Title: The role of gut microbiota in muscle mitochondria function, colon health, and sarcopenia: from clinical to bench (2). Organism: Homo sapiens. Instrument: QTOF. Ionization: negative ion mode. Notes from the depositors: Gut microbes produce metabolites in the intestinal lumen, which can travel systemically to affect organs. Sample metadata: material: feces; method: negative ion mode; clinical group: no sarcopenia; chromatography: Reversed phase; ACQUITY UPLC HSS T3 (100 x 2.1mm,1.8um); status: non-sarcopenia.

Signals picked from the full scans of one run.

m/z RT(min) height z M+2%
203.832 3.85 6.0e2 - -
361.093 3.85 4.4e2 - -
203.886 3.85 3.3e2 - -
361.222 3.86 9.2e2 - -
574.307 3.86 8.3e2 - -
225.113 3.86 7.4e2 - -
218.086 3.86 6.1e2 - -
166.866 3.86 3.6e2 - -
273.133 3.86 3.0e2 - -
261.134 3.86 3.2e2 - -
301.165 3.87 1.9e3 - -
547.214 3.87 6.9e2 - -
410.108 3.87 5.5e2 - -
408.093 3.87 5.1e2 - -
580.260 3.87 4.6e2 - -
123.009 3.87 4.4e2 - -
254.067 3.87 3.7e2 - -
262.113 3.87 3.7e2 - -
203.129 3.87 3.4e2 - -
347.113 3.88 7.6e2 - -
199.097 3.88 5.0e2 - -
231.123 3.88 4.6e2 - -
513.281 3.89 5.4e2 - -
183.037 3.89 3.6e2 - -
101.060 3.89 3.3e2 - -
194.928 3.90 8.7e2 - -
713.247 3.90 5.5e2 - -
305.150 3.91 1.6e3 - -
233.093 3.91 9.1e2 - -
345.133 3.91 6.9e2 - -
392.097 3.91 4.4e2 - -
493.228 3.92 4.0e2 - -
219.799 3.92 3.2e2 - -
325.897 3.93 8.0e2 - -
283.083 3.93 7.9e2 - -
400.019 3.93 3.1e2 - -
121.066 3.94 1.7e3 - -
119.051 3.94 9.6e2 - -
315.109 3.94 4.1e2 - -
983.990 3.94 3.1e2 - -
